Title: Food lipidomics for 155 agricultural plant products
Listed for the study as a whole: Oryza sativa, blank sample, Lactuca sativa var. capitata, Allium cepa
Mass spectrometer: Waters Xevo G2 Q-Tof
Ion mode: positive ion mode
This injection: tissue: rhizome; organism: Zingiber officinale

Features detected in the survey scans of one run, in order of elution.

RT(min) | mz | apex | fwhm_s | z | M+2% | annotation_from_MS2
1.82 | 504.322 | 1.1e4 | 7 | - | - |
1.82 | 335.222 | 8.6e3 | 6 | - | - |
1.82 | 277.217 | 6.4e3 | 6 | - | - |
1.82 | 275.164 | 5.8e3 | 17 | 1 | - |
1.82 | 233.190 | 4.8e3 | 21 | - | - |
1.82 | 438.320 | 4.5e3 | 9 | - | - |
1.82 | 289.217 | 4.0e3 | 7 | - | - |
1.82 | 189.165 | 3.6e3 | 7 | - | - |
1.82 | 329.212 | 3.5e3 | 30 | - | - |
1.82 | 545.351 | 3.5e3 | 11 | - | - |
1.85 | 427.283 | 8.8e4 | 10 | 1 | 6 | C27H39O4+
1.85 | 205.196 | 1.0e4 | 13 | 1 | - |
1.85 | 135.118 | 3.0e3 | 11 | - | - |
1.89 | 361.273 | 5.9e4 | 7 | - | - | C23H37O3+
1.89 | 401.268 | 2.5e3 | 18 | - | - |
1.89 | 300.232 | 2.4e3 | 20 | - | - |
1.89 | 293.175 | 2.1e3 | 15 | - | - |
1.93 | 487.295 | 2.5e4 | 14 | 1 | 6 |
1.93 | 496.338 | 2.2e4 | 12 | - | - | LPC 16:0, C24H50NO7P [M+H]+
1.93 | 497.328 | 7.1e3 | 12 | - | - |
1.93 | 497.356 | 4.0e3 | 12 | - | - |
1.93 | 345.204 | 3.8e3 | 10 | - | - |
1.93 | 432.260 | 2.6e3 | 12 | 1 | - |
1.93 | 643.418 | 2.3e3 | 9 | - | - |
1.93 | 498.325 | 2.0e3 | 15 | - | - |
1.96 | 331.226 | 1.1e5 | 50 | 1 | 7 | C21H31O3+
1.96 | 400.284 | 1.9e4 | 9 | - | - |
1.96 | 425.269 | 7.1e3 | 15 | 1 | - |
1.96 | 696.408 | 6.4e3 | 10 | 1 | - |
1.96 | 446.325 | 3.7e3 | 9 | - | - |
1.96 | 394.292 | 2.0e3 | 18 | - | - |
1.99 | 454.315 | 1.5e4 | 5 | - | - | C25H44NO6+
1.99 | 366.264 | 8.0e3 | 48 | 1 | - |
2.02 | 377.268 | 6.6e3 | 11 | - | - |
2.02 | 357.243 | 4.2e3 | 37 | - | - |
2.11 | 414.300 | 1.1e4 | 11 | 1 | - |
2.11 | 303.231 | 6.4e3 | 33 | - | - |
2.11 | 672.468 | 3.3e3 | 13 | - | - |
2.15 | 285.221 | 3.1e4 | 9 | 1 | - |
2.15 | 448.287 | 4.8e3 | 21 | - | - |
2.15 | 267.211 | 3.9e3 | 11 | - | - |
2.15 | 215.180 | 2.8e3 | 11 | - | - |
2.19 | 566.381 | 1.2e5 | 6 | 1 | - |
2.19 | 400.284 | 2.2e4 | 11 | 1 | - |
2.19 | 203.180 | 6.2e3 | 26 | - | - |
2.19 | 532.399 | 4.2e3 | 17 | - | - |
2.22 | 553.374 | 2.8e3 | 13 | - | - |
2.25 | 347.221 | 3.4e5 | 8 | 1 | - |
2.25 | 177.055 | 2.0e4 | 26 | 1 | - |
2.25 | 691.419 | 8.1e3 | 6 | - | - |
2.25 | 635.390 | 6.4e3 | 33 | 1 | - |
2.29 | 598.408 | 1.3e4 | 9 | 1 | - |
2.29 | 316.257 | 5.6e3 | 9 | - | - |
2.29 | 369.277 | 4.2e3 | 11 | 1 | - |
2.29 | 291.194 | 2.2e3 | 13 | - | - |
2.32 | 455.315 | 2.8e4 | 9 | 1 | 6 |
2.32 | 317.212 | 4.3e3 | 7 | - | - |
2.32 | 674.462 | 2.0e3 | 11 | - | - |
2.36 | 414.300 | 2.4e4 | 9 | 1 | - |
2.36 | 373.239 | 1.0e4 | 15 | - | - |
2.36 | 367.265 | 2.1e3 | 13 | - | - |
2.36 | 343.265 | 2.1e3 | 13 | - | - |
2.40 | 359.258 | 1.6e4 | 38 | 1 | - |
2.43 | 427.283 | 3.8e4 | 6 | 1 | - | C27H39O4+
2.43 | 524.370 | 3.0e3 | 8 | - | - |
2.43 | 574.413 | 2.3e3 | 15 | - | - |
2.47 | 425.269 | 2.4e4 | 6 | 1 | - |
2.47 | 402.299 | 7.7e3 | 8 | - | - |
2.50 | 301.216 | 1.1e5 | 8 | 1 | - |
2.50 | 277.180 | 9.1e4 | 8 | 1 | - |
2.50 | 595.399 | 6.8e4 | 8 | 1 | 10 |
2.50 | 273.222 | 5.5e4 | 8 | 1 | - |
2.50 | 283.206 | 2.6e4 | 8 | 1 | - |
2.50 | 177.092 | 2.3e4 | 8 | 1 | - |
2.50 | 361.273 | 2.3e4 | 8 | 1 | 2 |
2.50 | 319.227 | 1.8e4 | 8 | 1 | - |
2.50 | 179.071 | 1.1e4 | 8 | 1 | - |
2.50 | 577.388 | 1.0e4 | 10 | - | - |
2.50 | 305.212 | 8.9e3 | 13 | - | - |
2.50 | 217.196 | 6.7e3 | 24 | - | - |
2.50 | 623.431 | 6.0e3 | 8 | 1 | - |
2.50 | 207.175 | 6.0e3 | 10 | - | - |
2.50 | 672.475 | 4.8e3 | 10 | - | - |
2.50 | 255.211 | 4.7e3 | 6 | - | - |
2.50 | 259.170 | 4.6e3 | 13 | 1 | - |
2.50 | 431.320 | 4.6e3 | 15 | - | - |
2.50 | 612.425 | 4.2e3 | 8 | - | - |
2.50 | 295.190 | 3.6e3 | 8 | - | - |
2.50 | 141.128 | 3.0e3 | 6 | - | - |
2.50 | 658.464 | 2.1e3 | 32 | - | - |
2.53 | 481.329 | 1.2e4 | 8 | - | - |
2.53 | 399.251 | 2.4e3 | 10 | - | - |
2.57 | 414.299 | 1.2e4 | 8 | - | - |
2.57 | 446.327 | 1.1e4 | 15 | 1 | - |
2.57 | 626.441 | 9.2e3 | 5 | - | - |
2.57 | 471.301 | 6.4e3 | 9 | - | - |
2.57 | 271.242 | 2.9e3 | 9 | - | - |
2.57 | 600.418 | 2.8e3 | 10 | - | - |
2.57 | 394.294 | 2.0e3 | 9 | - | - |
2.57 | 284.237 | 2.0e3 | 9 | - | - |
